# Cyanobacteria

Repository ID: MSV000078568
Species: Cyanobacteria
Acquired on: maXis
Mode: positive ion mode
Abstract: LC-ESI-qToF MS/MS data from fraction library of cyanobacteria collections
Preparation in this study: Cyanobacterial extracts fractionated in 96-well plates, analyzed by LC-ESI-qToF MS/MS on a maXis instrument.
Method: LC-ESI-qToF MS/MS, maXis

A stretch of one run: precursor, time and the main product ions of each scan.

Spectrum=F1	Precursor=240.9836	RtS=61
       mz   rel_int
-------------------
   86.964         8
  101.872         8
  116.969         6
  126.973         7
  134.983         6
  136.919         6
  161.051         7
  162.974       100
  163.939         7
  163.975         7
  164.972        11
  165.920         6
  170.024         7
  178.949         6
  180.982        44
  198.994         7
  231.055         6
  234.968         9

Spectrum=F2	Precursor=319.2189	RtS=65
       mz   rel_int
-------------------
  108.107         6
  135.124         6
  149.969         6
  162.973       100
  163.034         8
  163.971        13
  164.971        13
  180.983        23
  199.955         8
  208.939         6
  238.920         7
  240.988        65
  241.993        11
  242.034         6
  242.986         6
  249.143         6
  280.221         7
  319.222        21

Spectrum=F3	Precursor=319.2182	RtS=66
       mz   rel_int
-------------------
  146.983         8
  150.816         9
  152.996         7
  162.973       100
  163.980         7
  164.967        16
  164.985         7
  165.948         6
  180.984        23
  219.932         7
  239.120         6
  240.988        63
  241.991        10
  243.980         8
  258.970         7
  259.089         8
  263.910         6
  319.220        33

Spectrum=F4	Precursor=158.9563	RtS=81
       mz   rel_int
-------------------
   90.987        11
   97.994       100
   98.992        26
  107.000        89
  107.999        12
  116.005        50
  116.975        12
  117.002        21
  118.002        22
  125.013        11
  132.078         9
  137.002        54
  137.982        12
  137.998        32
  140.956         9
  146.008        55
  147.003        24
  152.964         9

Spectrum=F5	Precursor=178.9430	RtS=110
       mz   rel_int
-------------------
   97.995        13
   98.992         9
  101.004       100
  101.033         9
  102.998         7
  106.997         7
  113.962         8
  116.002        14
  117.002        15
  134.957        16
  138.004         8
  140.015        13
  146.005         7
  147.006        11
  148.003         7
  156.983         7
  162.974        15
  163.091         7

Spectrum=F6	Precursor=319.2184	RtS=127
       mz   rel_int
-------------------
  135.958        10
  146.995        10
  162.974       100
  164.969         9
  180.981        24
  181.109        10
  181.989         8
  185.195        12
  193.111         7
  196.975         8
  217.119         9
  240.987        41
  242.918         8
  247.963         8
  259.092         7
  303.227         8
  316.126         6
  317.235         7

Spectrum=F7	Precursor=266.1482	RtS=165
       mz   rel_int
-------------------
  121.150        23
  133.068        22
  168.946        22
  180.101        26
  181.089        57
  183.118        23
  186.093        23
  194.096        34
  195.105        77
  207.107        23
  215.971        27
  219.044        26
  236.144        38
  238.069        28
  246.995        25
  247.131        26
  248.144       100
  264.131        28

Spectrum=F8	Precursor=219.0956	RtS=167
       mz   rel_int
-------------------
   97.992        38
  100.916        34
  106.997        41
  115.083        39
  134.955        32
  151.046        33
  160.073        34
  161.094        31
  165.039        28
  169.088        28
  175.056        37
  176.955        29
  178.071        30
  180.061        29
  191.125        27
  200.054        40
  211.099        38
  217.107       100

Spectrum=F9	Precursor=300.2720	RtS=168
       mz   rel_int
-------------------
  109.103        39
  140.144       100
  163.114        45
  166.094        38
  192.114        42
  194.097        36
  202.142        41
  212.049        39
  219.107        38
  220.936        46
  221.052        44
  225.113        72
  233.169        40
  240.094        39
  251.075        47
  263.170        35
  281.115        40
  298.121        48

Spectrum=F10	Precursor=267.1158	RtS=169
       mz   rel_int
-------------------
   98.098        55
  110.022        74
  113.021        69
  116.000        56
  125.019        66
  125.058        67
  149.129        58
  158.107        60
  165.075       100
  189.075        57
  191.061        58
  210.084        67
  225.214        61
  233.117        97
  241.242        69
  249.111        90
  264.962        55
  265.129        59

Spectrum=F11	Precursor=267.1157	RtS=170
       mz   rel_int
-------------------
  140.071        39
  158.109        42
  162.094        45
  163.073        41
  193.077       100
  197.134        50
  198.046        42
  207.133        73
  209.079        75
  223.175        50
  223.951        65
  233.117        78
  241.009        48
  246.095        39
  247.131        52
  248.101        41
  248.128        41
  249.108        80

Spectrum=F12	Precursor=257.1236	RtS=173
       mz   rel_int
-------------------
  134.981        37
  140.050        31
  157.018        38
  184.116        30
  187.086        29
  201.138        32
  204.116        27
  210.083        32
  212.106        55
  213.109        32
  214.112        45
  228.087        68
  229.133       100
  230.101        29
  240.102        29
  241.098        74
  242.104        60
  243.114        41

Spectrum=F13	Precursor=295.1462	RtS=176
       mz   rel_int
-------------------
  113.025        21
  139.041        20
  155.004        21
  160.132       100
  161.136        38
  171.080        23
  187.099        20
  200.062        21
  201.085        21
  205.096        24
  219.102        52
  222.112        22
  231.098        23
  243.911        23
  251.196        36
  293.095        34
  293.135        89
  293.242        84

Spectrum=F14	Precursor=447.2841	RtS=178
       mz   rel_int
-------------------
  111.047        30
  195.071        33
  232.112        33
  251.046        55
  253.100        57
  261.146        36
  304.174        34
  309.085        49
  322.224        31
  373.142        47
  373.206        35
  382.094        36
  383.123       100
  384.133        44
  397.148        31
  401.155        38
  415.155        32
  429.158        48

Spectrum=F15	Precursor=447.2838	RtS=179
       mz   rel_int
-------------------
  116.037        10
  152.074         9
  189.091         9
  231.106        10
  233.113        16
  282.032        10
  286.048        10
  295.076         9
  311.107         9
  313.192        11
  333.164        17
  355.126        10
  361.207         9
  365.179        10
  367.262         9
  383.125        28
  429.159        10
  447.289       100

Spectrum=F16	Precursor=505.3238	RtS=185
       mz   rel_int
-------------------
  107.964        41
  109.101        45
  112.020        43
  133.100        47
  193.050        42
  249.114        54
  256.147       100
  264.142        86
  290.144        60
  291.136        48
  293.075        42
  295.132        47
  326.874        42
  405.080        50
  441.257        42
  443.149        48
  503.212        43
  503.262        50

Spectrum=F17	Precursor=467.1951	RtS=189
       mz   rel_int
-------------------
  138.037         6
  164.054         4
  214.156         4
  248.147       100
  249.151        14
  250.145         8
  345.129        14
  346.142         4
  465.206         3

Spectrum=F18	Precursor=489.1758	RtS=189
       mz   rel_int
-------------------
  170.016        28
  173.061        29
  196.062        28
  209.109        29
  216.097        34
  221.058        32
  245.122        33
  246.140        32
  253.098        29
  261.072        28
  264.154        32
  270.129       100
  361.257        30
  407.195        29
  413.270        35
  417.094        30
  444.194        33
  486.947        32

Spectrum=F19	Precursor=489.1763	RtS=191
       mz   rel_int
-------------------
  129.060        17
  141.079        17
  144.070        19
  199.114        17
  246.123        24
  270.130       100
  271.136        30
  273.149        24
  293.208        20
  309.200        24
  311.103        17
  349.208        21
  350.084        38
  361.242        19
  367.108        40
  397.144        22
  401.180        19
  411.188        29

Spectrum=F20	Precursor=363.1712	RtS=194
       mz   rel_int
-------------------
  111.047        11
  153.053        19
  165.051       100
  177.095        11
  182.125        10
  199.076        14
  205.084        65
  207.099        54
  219.100        12
  245.113        30
  259.129        38
  261.143        20
  313.171        11
  317.135        38
  329.174        14
  349.198        11
  361.151        22
  363.174        47

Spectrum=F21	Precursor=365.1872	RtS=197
       mz   rel_int
-------------------
  165.052        21
  193.087        12
  199.071        18
  205.085        14
  206.085        15
  207.099       100
  219.102        15
  221.114        13
  245.117        19
  251.195        11
  261.146        21
  264.134        11
  299.121        15
  317.137        19
  319.153        27
  329.171        19
  363.184        12
  365.190        52

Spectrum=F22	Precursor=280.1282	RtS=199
       mz   rel_int
-------------------
  161.061        19
  192.089        22
  196.963        20
  203.105        40
  208.109        20
  209.080        29
  210.089       100
  211.095        59
  223.097        23
  223.140        30
  224.149        38
  234.128        27
  235.139        50
  237.113        39
  252.139        60
  253.138        24
  264.155        20
  265.243        25

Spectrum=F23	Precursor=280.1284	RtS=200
       mz   rel_int
-------------------
  168.083        26
  172.079        15
  180.078        27
  197.085        15
  203.105        45
  204.107        19
  208.110        14
  209.084        17
  210.092       100
  211.098        26
  222.088        18
  223.100        29
  224.103        16
  224.140        14
  237.115        22
  238.121        21
  251.131        18
  252.137        51

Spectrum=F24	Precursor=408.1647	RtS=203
       mz   rel_int
-------------------
  149.102        46
  155.081        72
  168.072        45
  171.123        47
  178.095        47
  181.028        50
  195.102        56
  203.049        46
  205.030        45
  205.124        50
  213.062        50
  235.172        50
  237.102        49
  277.131        45
  329.168       100
  331.188        68
  345.190        47
  373.208        62

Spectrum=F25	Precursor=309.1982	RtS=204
       mz   rel_int
-------------------
  105.066        24
  139.062        26
  153.087        30
  163.076        27
  171.102        24
  172.007        25
  189.135        27
  203.111        25
  207.139        27
  217.022        28
  219.138        24
  236.937        24
  237.148        25
  252.035        23
  257.122        26
  268.107        23
  289.178        35
  307.185       100

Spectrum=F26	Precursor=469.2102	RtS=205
       mz   rel_int
-------------------
  131.914         8
  147.087         9
  173.098        13
  178.071        13
  181.119         9
  211.145         8
  219.109        10
  246.129        14
  247.060         8
  248.146       100
  249.076         9
  249.148        39
  310.089        12
  311.173         8
  345.130        14
  354.086         8
  449.211         9
  467.204        11

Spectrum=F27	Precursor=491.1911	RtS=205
       mz   rel_int
-------------------
  121.103        46
  138.057        41
  183.013        43
  186.998        40
  205.053        43
  247.136        43
  248.146        53
  270.128       100
  271.131        67
  292.125        47
  328.056        40
  333.071        53
  408.191        44
  415.169        41
  418.163        43
  431.215        54
  489.169        40
  489.227        93

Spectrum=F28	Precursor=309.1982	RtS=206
       mz   rel_int
-------------------
  109.076        40
  135.982        32
  136.977        34
  163.106        35
  179.146        34
  213.027        37
  217.154        32
  217.201        49
  230.085        40
  233.143        43
  263.060        35
  273.181        45
  274.194        36
  286.331        33
  289.186        41
  296.140        45
  307.128        42
  307.186       100

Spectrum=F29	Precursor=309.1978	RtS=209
       mz   rel_int
-------------------
   93.069         6
   95.051         6
  105.070         8
  123.085         6
  131.080         8
  141.943         6
  167.069        13
  172.082         6
  180.114         8
  186.155         5
  205.087         6
  215.097         7
  215.146         6
  222.053         6
  273.090         7
  307.149         8
  307.188        43
  309.202       100

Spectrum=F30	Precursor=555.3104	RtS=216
       mz   rel_int
-------------------
  133.100        18
  163.005        14
  167.035        22
  181.054        23
  199.060        15
  211.064       100
  212.065        22
  229.076        74
  239.093        23
  247.083        33
  257.109        20
  279.127        64
  280.125        21
  297.136        66
  298.138        22
  315.146        35
  383.179        15
  431.173        20

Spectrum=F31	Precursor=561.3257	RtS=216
       mz   rel_int
-------------------
  145.026         8
  172.101         6
  184.021         5
  188.073         7
  205.084        11
  229.081         8
  233.123         6
  245.110         8
  257.111         8
  281.174        19
  282.174         7
  285.146        12
  293.116         5
  303.154       100
  304.159        32
  305.138         6
  305.166         6
  323.193         7

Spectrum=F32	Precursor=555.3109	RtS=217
       mz   rel_int
-------------------
   99.043        11
  167.072        13
  199.064        19
  211.064        84
  225.079        20
  229.075       100
  230.078        18
  239.096        18
  247.084        18
  257.104        18
  263.161        11
  279.127        75
  280.129        15
  297.136        84
  298.138        20
  315.144        16
  319.220        12
  451.237        11

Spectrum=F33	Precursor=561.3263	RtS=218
       mz   rel_int
-------------------
  118.971         5
  145.025        12
  188.078         5
  201.127         5
  205.080         7
  217.082         5
  229.083        25
  257.110         6
  263.158         7
  265.026         5
  281.175        12
  285.142        15
  286.154         6
  301.138         5
  303.154       100
  304.156        29
  305.152         6
  561.319         5

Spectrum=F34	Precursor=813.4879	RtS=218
       mz   rel_int
-------------------
  199.062         9
  211.064        88
  212.068        15
  229.074        87
  247.085        22
  279.126        88
  280.129        24
  297.137        75
  298.140        15
  303.154         9
  315.148        32
  383.173        23
  451.236        31
  452.238        11
  519.295        15
  555.319       100
  556.324        34
  557.324        10

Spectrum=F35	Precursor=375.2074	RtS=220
       mz   rel_int
-------------------
  181.058         9
  183.110         9
  191.068       100
  192.076        21
  207.065         9
  209.126         9
  211.063        22
  229.077        19
  231.094        11
  231.135        10
  246.122        62
  271.165        11
  287.125        62
  297.136        16
  316.146         9
  339.190         9
  357.201        20
  373.196        23

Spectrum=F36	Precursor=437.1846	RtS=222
       mz   rel_int
-------------------
  119.088        71
  163.025        65
  169.870        71
  177.092        69
  195.028        59
  211.087        62
  229.073        62
  255.042        74
  255.115        62
  266.184        59
  268.792        61
  297.139       100
  304.722        65
  357.122        71
  371.163        68
  392.118        64
  421.239        61
  435.237        76

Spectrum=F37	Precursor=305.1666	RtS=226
       mz   rel_int
-------------------
  107.047         9
  133.105         4
  135.079         6
  145.106         4
  163.073         8
  167.067         4
  203.104         7
  204.114       100
  205.118        11
  208.063         4
  236.105        10
  245.117        39
  246.121         5
  258.890         4
  259.131         8
  261.147         5
  267.172         6
  303.160         4

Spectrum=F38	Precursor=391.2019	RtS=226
       mz   rel_int
-------------------
  118.040         8
  131.083         8
  179.068        10
  191.068       100
  192.072        11
  205.088         9
  208.065        10
  245.116        44
  246.113         7
  247.129        18
  249.153         8
  252.095         7
  262.115         7
  263.088         8
  303.114         8
  357.204         7
  389.132         7
  389.192        15

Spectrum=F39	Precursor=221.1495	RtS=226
       mz   rel_int
-------------------
  129.038        21
  131.092        21
  133.101        19
  134.959        33
  135.080        18
  137.100        21
  139.076        21
  140.005        21
  145.107        17
  151.026        24
  151.092        20
  161.134       100
  165.067        24
  173.131        19
  175.114        17
  185.135        22
  187.101        19
  191.080        19

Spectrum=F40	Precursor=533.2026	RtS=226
       mz   rel_int
-------------------
   91.058         9
   99.025         6
  161.062         6
  192.006        11
  235.059         7
  242.152         7
  249.982         7
  281.024         7
  282.160         6
  289.104         7
  313.118         7
  317.129        17
  369.130         7
  401.188         9
  419.193         6
  462.216         6
  531.232         6
  533.210       100

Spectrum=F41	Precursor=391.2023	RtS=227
       mz   rel_int
-------------------
  118.038         8
  135.075         4
  151.037         8
  163.071         5
  189.084         4
  191.068       100
  192.071        10
  208.069         4
  231.103         4
  245.115        24
  247.131        34
  248.133         6
  262.117         7
  285.113         6
  303.120        12
  355.187        10
  357.202         6
  389.191         5

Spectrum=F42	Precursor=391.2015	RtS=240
       mz   rel_int
-------------------
  152.045        11
  171.077        11
  177.090        12
  193.088        22
  199.074        20
  205.086        12
  231.100        38
  245.114        13
  246.117        13
  247.130        15
  285.111        25
  287.165        32
  288.162        22
  303.121       100
  304.119        17
  357.205        29
  358.214        13
  373.185        14

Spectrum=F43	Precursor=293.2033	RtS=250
       mz   rel_int
-------------------
   93.070        13
   94.070        13
  133.101        12
  139.004        13
  140.114        16
  149.092        19
  160.133        50
  173.954        14
  181.081        13
  207.098       100
  208.096        12
  209.086        13
  245.150        16
  273.184        22
  273.214        16
  275.198        29
  277.177        15
  291.193        65

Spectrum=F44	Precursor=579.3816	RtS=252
       mz   rel_int
-------------------
   47.008         7
  147.077         8
  207.097        32
  208.101         7
  247.128        12
  248.127         8
  289.182        11
  290.182         9
  291.158        14
  293.210       100
  294.213        32
  307.189        66
  308.192        13
  309.174        29
  327.183         9
  329.172         7
  421.135         7
  579.390        11

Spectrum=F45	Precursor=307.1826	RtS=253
       mz   rel_int
-------------------
  137.098         3
  153.026         3
  164.079         4
  178.097         6
  195.097         6
  206.101         4
  207.099       100
  208.103        10
  219.135         4
  233.113        12
  247.130        10
  248.136         4
  248.200         5
  266.217         8
  289.178         4
  290.185         4
  291.166         6
  305.155         6

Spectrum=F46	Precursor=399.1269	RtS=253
       mz   rel_int
-------------------
  278.082        10
  279.090        28
  280.099        27
  281.103        12
  295.122        12
  296.130        12
  306.081        12
  307.085        16
  308.094        33
  309.096        24
  323.118        21
  335.081        22
  339.112        22
  340.120        39
  341.126        14
  355.143        15
  367.107       100
  368.111        38

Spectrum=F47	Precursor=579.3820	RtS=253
       mz   rel_int
-------------------
   88.027        13
  207.098        61
  208.100        16
  247.133        27
  289.174        15
  291.163        75
  293.209        99
  294.210        27
  307.188       100
  308.189        20
  309.172        58
  310.179        15
  311.156        16
  327.186        26
  543.389        17
  561.375        14
  562.382        12
  579.391        45

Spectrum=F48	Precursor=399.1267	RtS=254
       mz   rel_int
-------------------
  279.093        12
  280.099        14
  281.103         5
  296.132         9
  307.086        14
  308.093        24
  309.099         8
  323.118        12
  335.082        10
  339.113        11
  340.119        33
  341.124         8
  352.082         6
  355.144        17
  356.151         7
  367.108       100
  368.112        23
  369.112         7

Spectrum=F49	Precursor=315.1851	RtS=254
       mz   rel_int
-------------------
  129.072        11
  144.059        10
  155.088        11
  181.093        10
  183.797        12
  193.042        11
  219.097        13
  235.109        14
  237.056        12
  246.123        11
  247.057        12
  253.120        13
  259.159        11
  272.189        12
  273.080        12
  278.228        12
  313.179        11
  315.189       100

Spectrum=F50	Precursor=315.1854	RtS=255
       mz   rel_int
-------------------
   92.056        60
  104.020        55
  105.072        58
  135.078        70
  162.971        72
  163.111        62
  173.129        51
  189.124        66
  192.147        53
  195.029        49
  238.926        53
  245.062        68
  253.113        75
  272.199        58
  277.213        57
  299.204        92
  313.177       100
  313.213        73

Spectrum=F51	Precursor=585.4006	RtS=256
       mz   rel_int
-------------------
  169.103         8
  245.115         6
  301.178         8
  313.199         9
  315.191       100
  316.196        34
  318.231         9
  319.233         8
  330.249         7
  336.191         7
  439.248         7
  449.258         7
  453.181         8
  456.258         7
  549.381         7
  567.365         8
  582.387        12
  583.279        10

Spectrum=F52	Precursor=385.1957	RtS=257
       mz   rel_int
-------------------
  158.000        44
  171.010        50
  175.108        20
  227.077        17
  241.087        30
  269.118        24
  270.127        35
  271.130        26
  273.083        30
  291.159        34
  307.182        30
  309.176        21
  311.129       100
  312.127        29
  315.184        41
  355.184        35
  367.188        21
  383.160        20

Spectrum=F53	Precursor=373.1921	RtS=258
       mz   rel_int
-------------------
  120.096         8
  192.039         8
  201.057         9
  201.119         8
  221.979         8
  223.104         9
  227.018         8
  237.047         9
  252.113         9
  276.210        10
  292.169        10
  293.208       100
  294.212        16
  295.188        21
  295.216        11
  307.145        10
  371.171        11
  371.219        19

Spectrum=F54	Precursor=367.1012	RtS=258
       mz   rel_int
-------------------
  107.087        14
  114.032        11
  210.143        11
  234.090        11
  279.095        27
  280.094        19
  289.176        65
  293.208        11
  297.096        13
  305.120        15
  307.087        24
  307.137        21
  309.173        23
  325.149        21
  339.114       100
  340.112        20
  341.122        16
  349.316        10

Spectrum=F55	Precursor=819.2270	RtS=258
       mz   rel_int
-------------------
  225.053         6
  315.196         6
  336.092         5
  337.090         8
  360.091         6
  375.177         8
  420.107        39
  421.114       100
  421.195         6
  421.708         5
  422.119        35
  423.126        15
  459.218         5
  465.286         8
  467.189         6
  561.205         6
  716.648         7
  817.455        15

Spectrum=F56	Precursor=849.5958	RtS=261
       mz   rel_int
-------------------
  177.158        10
  274.803         9
  291.162        30
  292.167        15
  305.140        17
  309.174        43
  310.181        13
  311.158        30
  312.162        11
  315.192        12
  323.149        14
  324.163        11
  327.184        23
  543.362        14
  575.364        12
  579.395       100
  580.399        41
  581.400        11

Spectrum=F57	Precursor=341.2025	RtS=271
       mz   rel_int
-------------------
  109.065        42
  111.872        47
  125.098        38
  145.083        32
  153.053        40
  167.070        53
  182.975        34
  186.027        41
  227.162        37
  235.130       100
  236.134        41
  239.144        37
  254.972        32
  291.192        93
  297.122        36
  323.197        58
  339.197        84
  339.254        68

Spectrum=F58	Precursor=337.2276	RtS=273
       mz   rel_int
-------------------
  121.062         9
  136.121         8
  139.004         8
  149.092         7
  159.117         7
  185.095         7
  201.037         8
  204.148         7
  217.154         7
  219.147         9
  235.130       100
  257.103         6
  270.220         6
  291.194        25
  309.209        13
  320.231         8
  325.167        12
  335.222        23

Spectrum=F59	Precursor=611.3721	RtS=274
       mz   rel_int
-------------------
  209.084        23
  211.066        12
  239.096       100
  240.098        16
  241.106        17
  243.082        13
  257.107        75
  269.093        15
  275.118        32
  291.192        32
  307.159        90
  308.156        18
  325.167        68
  326.173        24
  343.176        23
  347.182        25
  399.251        13
  575.380        12

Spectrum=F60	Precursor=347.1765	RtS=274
       mz   rel_int
-------------------
  112.047        35
  135.082        62
  150.029        33
  181.023        35
  183.123        36
  197.114        37
  197.134        35
  223.122        33
  239.095        60
  251.203        34
  257.102       100
  258.108        61
  279.104        34
  280.914        35
  288.102        33
  290.122        35
  325.168        46
  345.202        43
